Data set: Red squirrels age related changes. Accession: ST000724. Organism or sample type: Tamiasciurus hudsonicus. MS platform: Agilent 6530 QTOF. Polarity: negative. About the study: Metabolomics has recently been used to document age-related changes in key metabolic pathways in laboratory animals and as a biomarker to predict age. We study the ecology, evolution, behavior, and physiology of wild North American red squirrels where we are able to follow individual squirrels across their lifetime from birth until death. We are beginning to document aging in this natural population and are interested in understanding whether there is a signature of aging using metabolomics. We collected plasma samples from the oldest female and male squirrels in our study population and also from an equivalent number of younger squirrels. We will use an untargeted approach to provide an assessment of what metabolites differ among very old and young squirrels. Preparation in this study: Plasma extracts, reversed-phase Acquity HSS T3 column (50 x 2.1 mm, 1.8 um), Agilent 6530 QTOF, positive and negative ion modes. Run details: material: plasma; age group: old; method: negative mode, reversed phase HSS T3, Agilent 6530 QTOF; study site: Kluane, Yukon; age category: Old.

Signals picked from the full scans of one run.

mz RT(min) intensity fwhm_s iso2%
333.197 18.40 1.7e3 8 -
509.275 18.42 6.5e3 6 -
660.169 18.42 5.3e3 5 13
479.264 18.42 2.4e3 7 -
628.312 18.43 2.8e3 6 -
712.297 18.46 3.4e3 36 -
595.296 18.47 2.3e3 9 -
295.155 18.47 2.1e3 5 -
407.209 18.47 2.0e3 5 -
132.868 18.47 1.7e3 67 -
361.198 18.49 8.5e3 5 -
345.192 18.50 2.7e3 6 -
327.216 18.50 1.9e3 8 -
495.260 18.51 3.7e3 9 -
627.371 18.51 1.8e3 6 -
497.275 18.52 3.8e3 5 -
627.376 18.52 1.8e3 5 -
491.230 18.55 1.0e4 6 -
561.235 18.55 5.0e3 4 14
300.200 18.56 5.7e3 4 -
336.178 18.56 1.7e3 4 -
162.839 18.57 3.5e3 61 -
653.288 18.57 2.6e3 5 -
179.179 18.57 1.8e3 6 -
289.113 18.57 2.5e3 3 -
449.174 18.58 7.2e3 5 44
435.203 18.58 6.1e3 5 9
650.264 18.59 3.0e3 11 -
572.243 18.60 4.5e3 11 51
413.218 18.60 2.7e3 5 -
313.202 18.60 1.8e3 5 -
538.063 18.60 1.6e3 6 -
160.842 18.61 3.7e3 68 -
267.114 18.61 3.4e3 6 -
637.358 18.63 3.7e3 5 -
644.243 18.63 2.1e3 11 -
257.819 18.65 2.2e3 61 -
163.113 18.66 1.9e3 6 -
215.165 18.67 6.5e3 5 -
283.115 18.67 1.7e3 13 -
215.869 18.68 2.0e3 62 -
219.847 18.68 2.0e3 61 -
287.092 18.71 3.4e3 5 -
496.246 18.72 2.1e3 4 -
493.245 18.73 5.0e3 6 -
419.228 18.73 2.8e3 5 -
134.892 18.74 2.6e3 20 -
509.266 18.74 2.4e3 16 -
345.192 18.75 4.1e3 7 -
336.152 18.75 2.3e3 12 -
207.054 18.75 1.7e3 7 -
541.338 18.76 5.6e3 5 -
569.279 18.76 3.4e3 13 -
531.308 18.76 1.9e3 4 45
468.275 18.77 3.9e3 8 -
504.254 18.77 2.5e3 5 39
665.390 18.77 2.0e3 5 -
134.865 18.77 1.7e3 10 -
695.290 18.78 6.0e3 10 12
491.297 18.81 5.5e3 6 -
495.260 18.81 3.8e3 13 -
513.271 18.82 7.2e3 6 -
655.369 18.82 3.0e3 4 -
565.265 18.82 1.8e3 5 -
373.187 18.83 2.2e3 6 -
119.908 18.83 1.8e3 62 -
327.217 18.84 3.8e3 6 -
618.386 18.84 2.6e3 5 -
475.291 18.85 1.8e3 6 -
631.314 18.86 2.8e3 4 33
511.260 18.86 1.8e3 8 -
527.286 18.88 6.0e3 5 -
695.299 18.88 2.5e3 4 -
174.956 18.90 6.8e3 137 -
627.374 18.90 6.2e3 5 -
287.613 18.90 2.0e3 11 -
357.189 18.91 2.3e3 3 -
525.272 18.92 3.3e3 6 -
173.926 18.92 1.9e3 48 -
503.287 18.93 2.2e3 5 -
357.183 18.93 1.9e3 4 -
267.160 18.94 1.0e4 5 6
635.343 18.94 2.4e3 11 -
257.175 18.95 1.1e4 5 -
223.170 18.95 3.3e3 5 -
637.359 18.95 3.2e3 9 -
349.169 18.95 2.1e3 4 -
290.121 18.95 1.7e3 4 -
521.240 18.97 1.6e3 7 -
331.247 18.97 3.3e3 5 -
578.355 18.98 6.0e3 6 -
313.119 18.99 1.7e3 7 -
323.149 19.00 5.2e3 6 -
659.328 19.00 3.2e3 7 -
351.217 19.01 3.5e3 3 -
651.339 19.01 2.7e3 15 -
266.103 19.03 2.0e3 6 -
639.374 19.05 3.8e3 5 -
401.289 19.07 1.8e3 5 -
531.310 19.08 1.0e4 4 37
